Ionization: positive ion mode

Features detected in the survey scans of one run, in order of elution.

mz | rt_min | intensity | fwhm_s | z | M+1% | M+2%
561.520 | 17.36 | 3.0e1 | 3 | - | - | -
615.565 | 17.36 | 2.6e1 | 4 | - | - | -
479.428 | 17.36 | 1.0e1 | 5 | - | - | -
576.558 | 17.37 | 4.8e1 | 5 | - | - | -
617.574 | 17.37 | 4.6e1 | 6 | - | - | -
512.517 | 17.37 | 3.2e1 | 9 | - | - | -
604.584 | 17.38 | 5.8e1 | 8 | - | - | -
603.563 | 17.38 | 4.2e1 | 11 | - | - | -
574.529 | 17.38 | 3.7e1 | 6 | - | - | -
522.502 | 17.38 | 3.7e1 | 15 | - | - | -
600.556 | 17.38 | 3.1e1 | 9 | - | - | -
226.958 | 17.38 | 3.0e1 | 8 | - | - | -
586.542 | 17.38 | 2.8e1 | 4 | - | - | -
492.461 | 17.38 | 2.5e1 | 3 | - | - | -
535.505 | 17.38 | 2.4e1 | 5 | - | - | -
658.623 | 17.39 | 5.3e1 | 7 | - | - | -
563.539 | 17.39 | 3.1e1 | 4 | - | - | -
702.679 | 17.39 | 2.9e1 | 4 | - | - | -
597.620 | 17.39 | 2.6e1 | 6 | - | - | -
510.518 | 17.39 | 2.5e1 | 4 | - | - | -
546.508 | 17.39 | 2.4e1 | 4 | - | - | -
583.490 | 17.39 | 1.6e1 | 4 | - | - | -
509.475 | 17.39 | 1.3e1 | 6 | - | - | -
751.541 | 17.39 | 1.2e1 | 5 | - | - | -
672.624 | 17.39 | 3.8e1 | 5 | - | - | -
575.535 | 17.39 | 3.3e1 | 7 | - | - | -
539.541 | 17.39 | 3.0e1 | 6 | - | - | -
583.596 | 17.39 | 2.4e1 | 8 | - | - | -
528.544 | 17.39 | 1.8e1 | 5 | - | - | -
650.659 | 17.40 | 5.7e1 | 8 | - | - | -
646.625 | 17.40 | 5.3e1 | 12 | - | - | -
554.572 | 17.40 | 3.9e1 | 5 | - | - | -
522.510 | 17.40 | 3.3e1 | 8 | - | - | -
508.495 | 17.40 | 2.4e1 | 7 | - | - | -
129.996 | 17.40 | 1.7e1 | 4 | - | - | -
646.637 | 17.41 | 4.5e1 | 6 | - | - | -
577.559 | 17.41 | 3.5e1 | 5 | - | - | -
720.706 | 17.41 | 3.2e1 | 4 | - | - | -
665.667 | 17.41 | 2.8e1 | 5 | - | - | -
628.565 | 17.41 | 2.7e1 | 7 | - | - | -
624.628 | 17.42 | 5.3e1 | 3 | - | - | -
616.578 | 17.42 | 5.2e1 | 9 | - | - | -
326.349 | 17.42 | 3.4e1 | 3 | - | - | -
158.969 | 17.42 | 2.8e1 | 9 | - | - | -
520.496 | 17.42 | 2.7e1 | 10 | - | - | -
535.514 | 17.42 | 2.5e1 | 4 | - | - | -
274.175 | 17.42 | 8.1e0 | 5 | - | - | -
676.666 | 17.43 | 4.7e1 | 6 | - | - | -
635.631 | 17.43 | 4.4e1 | 8 | - | - | -
663.658 | 17.43 | 3.6e1 | 5 | - | - | -
553.551 | 17.43 | 3.5e1 | 12 | - | - | -
615.546 | 17.43 | 3.0e1 | 7 | - | - | -
573.511 | 17.43 | 2.5e1 | 4 | - | - | -
611.519 | 17.43 | 1.4e1 | 5 | - | - | -
660.639 | 17.44 | 5.3e1 | 7 | - | - | -
582.607 | 17.44 | 5.1e1 | 4 | - | - | -
674.651 | 17.44 | 4.8e1 | 7 | - | - | -
690.679 | 17.44 | 3.9e1 | 7 | - | - | -
724.698 | 17.44 | 2.3e1 | 7 | - | - | -
250.176 | 17.44 | 1.0e1 | 3 | - | - | -
568.574 | 17.44 | 5.3e1 | 4 | - | - | -
540.552 | 17.44 | 4.1e1 | 8 | - | - | -
687.649 | 17.44 | 2.6e1 | 10 | - | - | -
129.993 | 17.44 | 2.2e1 | 11 | - | - | -
511.509 | 17.44 | 1.3e1 | 4 | - | - | -
649.634 | 17.45 | 4.5e1 | 3 | - | - | -
551.530 | 17.45 | 4.1e1 | 4 | - | - | -
589.543 | 17.45 | 3.2e1 | 6 | - | - | -
215.131 | 17.45 | 1.9e1 | 13 | - | - | -
399.317 | 17.45 | 1.9e1 | 3 | - | - | -
494.471 | 17.45 | 1.7e1 | 5 | - | - | -
639.537 | 17.45 | 1.5e1 | 7 | - | - | -
105.961 | 17.45 | 9.9e0 | 4 | - | - | -
577.547 | 17.46 | 3.5e1 | 16 | - | - | -
700.680 | 17.46 | 3.1e1 | 6 | - | - | -
657.609 | 17.46 | 2.9e1 | 7 | - | - | -
735.711 | 17.46 | 1.8e1 | 6 | - | - | -
500.520 | 17.46 | 1.5e1 | 2 | - | - | -
507.471 | 17.46 | 1.3e1 | 4 | - | - | -
768.750 | 17.46 | 9.7e0 | 4 | - | - | -
534.501 | 17.47 | 3.0e1 | 7 | - | - | -
549.522 | 17.47 | 2.8e1 | 7 | - | - | -
732.696 | 17.47 | 2.7e1 | 3 | - | - | -
739.705 | 17.47 | 1.8e1 | 6 | - | - | -
728.719 | 17.47 | 1.5e1 | 6 | - | - | -
355.279 | 17.47 | 1.5e1 | 6 | - | - | -
259.159 | 17.47 | 1.2e1 | 5 | - | - | -
688.656 | 17.48 | 4.6e1 | 5 | - | - | -
550.545 | 17.48 | 4.6e1 | 4 | - | - | -
633.612 | 17.48 | 4.5e1 | 8 | - | - | -
680.669 | 17.48 | 4.5e1 | 4 | - | - | -
645.600 | 17.48 | 3.9e1 | 5 | - | - | -
524.511 | 17.48 | 3.7e1 | 5 | - | - | -
587.537 | 17.48 | 2.9e1 | 5 | - | - | -
689.684 | 17.48 | 2.1e1 | 4 | - | - | -
598.511 | 17.48 | 2.0e1 | 5 | - | - | -
756.730 | 17.48 | 1.4e1 | 7 | - | - | -
124.096 | 17.48 | 1.3e1 | 4 | - | - | -
465.428 | 17.48 | 1.2e1 | 4 | - | - | -
548.527 | 17.49 | 3.6e1 | 4 | - | - | -
665.676 | 17.49 | 3.0e1 | 5 | - | - | -
413.288 | 17.49 | 2.5e1 | 4 | - | - | -
147.937 | 17.49 | 1.2e1 | 5 | - | - | -
406.340 | 17.49 | 1.1e1 | 6 | - | - | -
619.604 | 17.50 | 3.6e1 | 4 | - | - | -
661.647 | 17.50 | 3.2e1 | 4 | - | - | -
563.537 | 17.50 | 3.1e1 | 4 | - | - | -
512.519 | 17.50 | 2.7e1 | 5 | - | - | -
752.719 | 17.50 | 1.8e1 | 5 | - | - | -
576.560 | 17.50 | 4.8e1 | 4 | - | - | -
674.640 | 17.50 | 4.3e1 | 6 | - | - | -
659.634 | 17.50 | 3.3e1 | 4 | - | - | -
758.736 | 17.50 | 2.1e1 | 4 | - | - | -
697.687 | 17.50 | 2.0e1 | 5 | - | - | -
443.340 | 17.50 | 2.0e1 | 4 | - | - | -
511.491 | 17.50 | 1.9e1 | 7 | - | - | -
498.503 | 17.50 | 1.6e1 | 5 | - | - | -
774.763 | 17.50 | 1.4e1 | 5 | - | - | -
632.614 | 17.51 | 5.9e1 | 3 | - | - | -
589.550 | 17.51 | 3.7e1 | 5 | - | - | -
677.672 | 17.51 | 3.7e1 | 5 | - | - | -
705.680 | 17.51 | 2.3e1 | 4 | - | - | -
505.465 | 17.51 | 1.2e1 | 5 | - | - | -
605.581 | 17.52 | 5.0e1 | 12 | - | - | -
623.630 | 17.52 | 4.3e1 | 3 | - | - | -
595.596 | 17.52 | 4.0e1 | 3 | - | - | -
551.535 | 17.52 | 3.2e1 | 5 | - | - | -
643.603 | 17.52 | 2.8e1 | 9 | - | - | -
681.664 | 17.52 | 2.6e1 | 5 | - | - | -
650.641 | 17.53 | 5.9e1 | 7 | - | - | -
637.621 | 17.53 | 3.8e1 | 4 | - | - | -
669.604 | 17.53 | 2.7e1 | 5 | - | - | -
533.484 | 17.53 | 2.1e1 | 8 | - | - | -
521.493 | 17.53 | 2.0e1 | 6 | - | - | -
711.650 | 17.53 | 1.9e1 | 5 | - | - | -
259.158 | 17.53 | 1.2e1 | 5 | - | - | -
112.117 | 17.53 | 9.1e0 | 5 | - | - | -
602.561 | 17.54 | 5.4e1 | 21 | - | - | -
550.538 | 17.54 | 4.4e1 | 4 | - | - | -
535.501 | 17.54 | 3.6e1 | 8 | - | - | -
532.495 | 17.54 | 2.5e1 | 6 | - | - | -
217.110 | 17.54 | 2.1e1 | 5 | - | - | -
517.448 | 17.54 | 1.4e1 | 6 | - | - | -
136.031 | 17.54 | 1.3e1 | 5 | - | - | -
582.601 | 17.55 | 4.8e1 | 4 | - | - | -
540.556 | 17.55 | 4.2e1 | 10 | - | - | -
731.676 | 17.55 | 2.3e1 | 6 | - | - | -
542.563 | 17.55 | 2.0e1 | 5 | - | - | -
497.490 | 17.55 | 1.6e1 | 6 | - | - | -
528.539 | 17.55 | 1.3e1 | 7 | - | - | -
652.638 | 17.55 | 4.0e1 | 5 | - | - | -
656.610 | 17.55 | 3.1e1 | 2 | - | - | -
632.605 | 17.56 | 5.1e1 | 4 | - | - | -
647.622 | 17.56 | 4.6e1 | 19 | - | - | -
621.601 | 17.56 | 4.6e1 | 5 | - | - | -
635.623 | 17.56 | 4.5e1 | 5 | - | - | -
558.494 | 17.56 | 2.3e1 | 8 | - | - | -
102.094 | 17.56 | 1.9e1 | 10 | - | - | -
544.487 | 17.56 | 1.7e1 | 4 | - | - | -
712.667 | 17.56 | 1.7e1 | 3 | - | - | -
480.451 | 17.56 | 1.4e1 | 4 | - | - | -
201.238 | 17.58 | 3.6e1 | 3 | - | - | -
128.146 | 17.58 | 3.3e1 | 3 | - | - | -
585.516 | 17.58 | 2.4e1 | 5 | - | - | -
182.197 | 17.59 | 4.7e1 | 5 | - | - | -
645.603 | 17.59 | 3.5e1 | 5 | - | - | -
728.724 | 17.59 | 1.4e1 | 3 | - | - | -
186.158 | 17.59 | 1.4e1 | 4 | - | - | -
538.541 | 17.60 | 4.1e1 | 5 | - | - | -
614.556 | 17.60 | 3.4e1 | 3 | - | - | -
599.551 | 17.60 | 2.3e1 | 3 | - | - | -
413.277 | 17.60 | 2.1e1 | 3 | - | - | -
505.453 | 17.60 | 1.4e1 | 5 | - | - | -
578.572 | 17.61 | 4.7e1 | 3 | - | - | -
145.990 | 17.61 | 3.1e1 | 6 | - | - | -
719.737 | 17.61 | 2.1e1 | 2 | - | - | -
331.217 | 17.61 | 1.7e1 | 4 | - | - | -
495.459 | 17.61 | 1.1e1 | 6 | - | - | -
315.178 | 17.61 | 1.0e1 | 10 | - | - | -
592.832 | 17.61 | 1.0e1 | 4 | - | - | -
657.602 | 17.61 | 3.2e1 | 11 | - | - | -
774.760 | 17.61 | 1.9e1 | 3 | - | - | -
751.557 | 17.61 | 1.7e1 | 6 | - | - | -
523.505 | 17.61 | 1.7e1 | 3 | - | - | -
692.687 | 17.62 | 5.7e1 | 6 | - | - | -
682.650 | 17.62 | 3.2e1 | 6 | - | - | -
558.506 | 17.62 | 2.2e1 | 4 | - | - | -
619.464 | 17.62 | 1.4e1 | 4 | - | - | -
698.649 | 17.63 | 3.1e1 | 5 | - | - | -
603.563 | 17.63 | 2.9e1 | 6 | - | - | -
510.503 | 17.63 | 2.6e1 | 8 | - | - | -
531.457 | 17.63 | 2.6e1 | 4 | - | - | -
586.532 | 17.63 | 2.4e1 | 7 | - | - | -
326.886 | 17.63 | 2.3e1 | 11 | - | - | -
724.767 | 17.63 | 1.1e1 | 4 | - | - | -
538.522 | 17.64 | 4.3e1 | 6 | - | - | -
673.631 | 17.64 | 3.5e1 | 12 | - | - | -
560.521 | 17.64 | 2.9e1 | 17 | - | - | -
568.583 | 17.65 | 4.8e1 | 4 | - | - | -
732.709 | 17.65 | 3.9e1 | 5 | - | - | -
671.626 | 17.65 | 3.3e1 | 8 | - | - | -
734.790 | 17.65 | 3.2e1 | 3 | - | - | -
615.551 | 17.65 | 3.0e1 | 6 | - | - | -
547.491 | 17.65 | 2.6e1 | 7 | - | - | -
672.638 | 17.66 | 3.8e1 | 14 | - | - | -
710.686 | 17.66 | 3.1e1 | 3 | - | - | -
938.786 | 17.66 | 2.2e1 | 5 | - | - | -
573.516 | 17.66 | 2.2e1 | 4 | - | - | -
745.706 | 17.66 | 1.9e1 | 3 | - | - | -
406.343 | 17.66 | 1.6e1 | 5 | - | - | -
970.717 | 17.66 | 1.1e1 | 8 | - | - | -
497.505 | 17.66 | 8.1e0 | 3 | - | - | -
498.908 | 17.66 | 5.5e1 | 11 | - | - | -
593.588 | 17.66 | 5.1e1 | 10 | - | - | -
621.607 | 17.66 | 4.5e1 | 4 | - | - | -
649.638 | 17.66 | 3.9e1 | 6 | - | - | -
129.993 | 17.66 | 2.9e1 | 10 | - | - | -
534.510 | 17.66 | 2.8e1 | 8 | - | - | -
906.838 | 17.66 | 2.4e1 | 7 | - | - | -
506.475 | 17.66 | 2.3e1 | 7 | - | - | -
507.476 | 17.66 | 1.8e1 | 7 | - | - | -
737.756 | 17.66 | 1.3e1 | 4 | - | - | -
650.654 | 17.67 | 5.3e1 | 6 | - | - | -
590.580 | 17.67 | 4.7e1 | 3 | - | - | -
469.931 | 17.67 | 3.5e1 | 13 | - | - | -
401.937 | 17.67 | 2.6e1 | 8 | - | - | -
578.566 | 17.68 | 5.1e1 | 4 | - | - | -
574.538 | 17.68 | 3.8e1 | 6 | - | - | -
569.578 | 17.68 | 2.2e1 | 4 | - | - | -
518.468 | 17.68 | 1.7e1 | 4 | - | - | -
1006.742 | 17.68 | 1.5e1 | 4 | - | - | -
646.625 | 17.69 | 5.7e1 | 8 | - | - | -
566.564 | 17.69 | 5.2e1 | 7 | - | - | -
554.569 | 17.69 | 4.7e1 | 7 | - | - | -
623.619 | 17.69 | 4.5e1 | 3 | - | - | -
688.663 | 17.69 | 4.3e1 | 8 | - | - | -
647.630 | 17.69 | 4.3e1 | 4 | - | - | -
609.457 | 17.69 | 4.2e1 | 2 | - | - | -
669.627 | 17.69 | 3.1e1 | 9 | - | - | -
452.425 | 17.69 | 1.0e1 | 5 | - | - | -
582.601 | 17.70 | 4.8e1 | 9 | - | - | -
591.565 | 17.70 | 4.5e1 | 7 | - | - | -
645.598 | 17.70 | 3.8e1 | 5 | - | - | -
750.748 | 17.70 | 3.3e1 | 8 | - | - | -
551.539 | 17.70 | 3.0e1 | 10 | - | - | -
537.525 | 17.70 | 2.7e1 | 3 | - | - | -
570.603 | 17.70 | 2.4e1 | 6 | - | - | -
517.443 | 17.70 | 1.2e1 | 4 | - | - | -
562.536 | 17.71 | 4.7e1 | 18 | - | - | -
661.630 | 17.71 | 4.6e1 | 7 | - | - | -
652.662 | 17.71 | 4.5e1 | 7 | - | - | -
565.551 | 17.71 | 3.9e1 | 9 | - | - | -
548.521 | 17.71 | 3.6e1 | 7 | - | - | -
511.507 | 17.71 | 1.5e1 | 3 | - | - | -
124.090 | 17.71 | 1.4e1 | 6 | - | - | -
468.462 | 17.71 | 9.1e0 | 4 | - | - | -
635.629 | 17.72 | 4.9e1 | 5 | - | - | -
588.536 | 17.72 | 4.4e1 | 5 | - | - | -
577.549 | 17.72 | 4.1e1 | 6 | - | - | -
634.876 | 17.72 | 3.6e1 | 5 | - | - | -
601.539 | 17.72 | 3.4e1 | 3 | - | - | -
726.699 | 17.72 | 2.2e1 | 5 | - | - | -
519.477 | 17.72 | 1.9e1 | 4 | - | - | -
508.953 | 17.72 | 1.2e1 | 2 | - | - | -
544.448 | 17.72 | 8.1e0 | 6 | - | - | -
711.668 | 17.72 | 3.3e1 | 6 | - | - | -
508.484 | 17.72 | 2.7e1 | 5 | - | - | -
129.992 | 17.72 | 2.3e1 | 4 | - | - | -
755.696 | 17.72 | 1.2e1 | 5 | - | - | -
578.574 | 17.73 | 5.6e1 | 4 | - | - | -
609.603 | 17.73 | 5.2e1 | 3 | - | - | -
637.632 | 17.73 | 5.1e1 | 4 | - | - | -
633.614 | 17.73 | 4.5e1 | 5 | - | - | -
567.565 | 17.73 | 3.9e1 | 6 | - | - | -
643.599 | 17.73 | 3.8e1 | 7 | - | - | -
496.482 | 17.73 | 2.2e1 | 6 | - | - | -
197.982 | 17.73 | 1.1e1 | 5 | - | - | -
515.438 | 17.73 | 1.0e1 | 7 | - | - | -
616.575 | 17.74 | 5.2e1 | 6 | - | - | -
540.551 | 17.74 | 4.3e1 | 8 | - | - | -
723.684 | 17.74 | 2.8e1 | 4 | - | - | -
695.628 | 17.74 | 2.7e1 | 6 | - | - | -
520.500 | 17.74 | 2.1e1 | 4 | - | - | -
489.429 | 17.74 | 1.3e1 | 5 | - | - | -
552.554 | 17.75 | 5.3e1 | 4 | - | - | -
590.557 | 17.75 | 5.0e1 | 3 | - | - | -
589.542 | 17.75 | 4.2e1 | 3 | - | - | -
641.566 | 17.75 | 3.5e1 | 5 | - | - | -
704.699 | 17.75 | 3.3e1 | 7 | - | - | -
586.533 | 17.75 | 2.8e1 | 5 | - | - | -
547.502 | 17.75 | 2.8e1 | 5 | - | - | -
684.645 | 17.75 | 2.2e1 | 5 | - | - | -
542.563 | 17.75 | 2.2e1 | 4 | - | - | -
623.626 | 17.76 | 5.8e1 | 5 | - | - | -
610.625 | 17.76 | 5.7e1 | 8 | - | - | -
564.550 | 17.76 | 5.0e1 | 5 | - | - | -
579.565 | 17.76 | 4.3e1 | 9 | - | - | -
617.579 | 17.76 | 4.1e1 | 9 | - | - | -
602.569 | 17.76 | 3.8e1 | 11 | - | - | -
708.715 | 17.76 | 3.8e1 | 7 | - | - | -
524.515 | 17.76 | 3.7e1 | 4 | - | - | -
657.597 | 17.76 | 3.2e1 | 3 | - | - | -
706.674 | 17.76 | 2.8e1 | 5 | - | - | -
559.499 | 17.76 | 2.6e1 | 3 | - | - | -
619.595 | 17.77 | 5.1e1 | 14 | - | - | -
265.974 | 17.77 | 4.9e1 | 3 | - | - | -
573.504 | 17.77 | 4.2e1 | 3 | - | - | -
273.179 | 17.77 | 3.2e1 | 3 | - | - | -
563.529 | 17.77 | 3.1e1 | 5 | - | - | -
546.494 | 17.77 | 3.0e1 | 5 | - | - | -
670.630 | 17.77 | 2.7e1 | 4 | - | - | -
532.489 | 17.77 | 2.5e1 | 4 | - | - | -
742.705 | 17.77 | 2.2e1 | 4 | - | - | -
541.545 | 17.77 | 2.2e1 | 2 | - | - | -
598.830 | 17.77 | 1.2e1 | 6 | - | - | -
491.437 | 17.77 | 1.1e1 | 3 | - | - | -
576.554 | 17.77 | 5.4e1 | 4 | - | - | -
649.637 | 17.77 | 4.8e1 | 5 | - | - | -
692.708 | 17.77 | 4.1e1 | 4 | - | - | -
536.517 | 17.77 | 3.6e1 | 5 | - | - | -
680.718 | 17.77 | 3.5e1 | 4 | - | - | -
575.547 | 17.77 | 2.9e1 | 4 | - | - | -
496.490 | 17.77 | 2.2e1 | 4 | - | - | -
666.669 | 17.78 | 5.5e1 | 4 | - | - | -
631.600 | 17.78 | 4.4e1 | 11 | - | - | -
145.987 | 17.78 | 2.4e1 | 8 | - | - | -
556.593 | 17.78 | 1.6e1 | 2 | - | - | -
658.610 | 17.79 | 4.7e1 | 5 | - | - | -
649.651 | 17.80 | 3.6e1 | 4 | - | - | -
121.964 | 17.82 | 5.8e1 | 2 | - | - | -
103.510 | 17.82 | 4.2e1 | 3 | - | - | -
389.817 | 17.82 | 4.1e1 | 3 | - | - | -
102.035 | 17.82 | 3.0e1 | 2 | - | - | -
271.898 | 17.83 | 5.3e1 | 4 | - | - | -
178.999 | 17.83 | 3.1e1 | 3 | - | - | -
262.875 | 17.83 | 4.3e1 | 4 | - | - | -
139.932 | 17.83 | 4.2e1 | 4 | - | - | -
112.961 | 17.84 | 3.0e1 | 4 | - | - | -
229.865 | 17.84 | 1.2e1 | 3 | - | - | -
158.005 | 17.85 | 2.3e1 | 9 | - | - | -
397.804 | 17.85 | 1.3e1 | 3 | - | - | -
126.970 | 17.86 | 3.0e1 | 5 | - | - | -
137.997 | 17.86 | 1.4e1 | 4 | - | - | -
179.997 | 17.86 | 8.7e0 | 4 | - | - | -
139.473 | 17.88 | 1.8e1 | 5 | - | - | -
102.019 | 17.88 | 1.1e1 | 6 | - | - | -
133.933 | 17.88 | 5.4e1 | 4 | - | - | -
272.888 | 17.88 | 3.4e1 | 2 | - | - | -
448.717 | 17.88 | 1.3e1 | 4 | - | - | -
153.016 | 17.88 | 1.2e1 | 4 | - | - | -
163.997 | 17.89 | 1.7e1 | 6 | - | - | -
377.790 | 17.89 | 1.2e1 | 4 | - | - | -
109.969 | 17.90 | 1.4e1 | 3 | - | - | -
286.883 | 17.90 | 1.4e1 | 4 | - | - | -
463.728 | 17.90 | 9.1e0 | 7 | - | - | -
420.791 | 17.91 | 3.7e1 | 5 | - | - | -
199.990 | 17.91 | 2.4e1 | 6 | - | - | -
102.014 | 17.91 | 1.7e1 | 3 | - | - | -
129.963 | 17.91 | 1.3e1 | 5 | - | - | -
108.962 | 17.91 | 1.1e1 | 6 | - | - | -
264.871 | 17.91 | 9.1e0 | 5 | - | - | -
171.999 | 17.92 | 4.4e1 | 6 | - | - | -
125.476 | 17.93 | 1.0e1 | 4 | - | - | -
110.524 | 17.94 | 3.9e1 | 13 | - | - | -
494.831 | 17.94 | 3.0e1 | 3 | - | - | -
137.992 | 17.94 | 2.8e1 | 5 | - | - | -
124.959 | 17.94 | 1.2e1 | 3 | - | - | -
117.943 | 17.94 | 1.5e1 | 4 | - | - | -
148.968 | 17.94 | 1.0e1 | 4 | - | - | -
127.463 | 17.94 | 1.0e1 | 8 | - | - | -
115.967 | 17.95 | 2.5e1 | 6 | - | - | -
155.973 | 17.95 | 1.1e1 | 4 | - | - | -
185.990 | 17.96 | 5.1e1 | 6 | - | - | -
299.907 | 17.96 | 3.6e1 | 6 | - | - | -
144.985 | 17.96 | 2.7e1 | 6 | - | - | -
109.024 | 17.96 | 2.1e1 | 12 | - | - | -
102.098 | 17.96 | 1.2e1 | 6 | - | - | -
453.791 | 17.97 | 5.7e1 | 8 | - | - | -
136.463 | 17.97 | 1.3e1 | 6 | - | - | -
598.666 | 17.97 | 8.1e0 | 3 | - | - | -
304.901 | 17.99 | 4.3e1 | 9 | - | - | -
156.005 | 17.99 | 3.4e1 | 4 | - | - | -
512.833 | 17.99 | 3.3e1 | 7 | - | - | -
117.938 | 17.99 | 1.5e1 | 10 | - | - | -
364.806 | 17.99 | 1.3e1 | 4 | - | - | -
109.964 | 17.99 | 9.1e0 | 3 | - | - | -
455.775 | 17.99 | 8.9e0 | 6 | - | - | -
260.883 | 17.99 | 3.3e1 | 7 | - | - | -
361.811 | 17.99 | 1.7e1 | 5 | - | - | -
136.467 | 17.99 | 1.6e1 | 4 | - | - | -
148.472 | 17.99 | 1.6e1 | 2 | - | - | -
217.865 | 17.99 | 1.4e1 | 3 | - | - | -
105.961 | 17.99 | 1.1e1 | 7 | - | - | -
262.870 | 18.00 | 2.9e1 | 5 | - | - | -
180.998 | 18.00 | 2.1e1 | 5 | - | - | -
247.869 | 18.00 | 1.5e1 | 4 | - | - | -
112.962 | 18.01 | 4.3e1 | 8 | - | - | -
146.979 | 18.01 | 2.1e1 | 8 | - | - | -
156.972 | 18.02 | 2.9e1 | 6 | - | - | -
259.894 | 18.03 | 4.8e1 | 3 | - | - | -
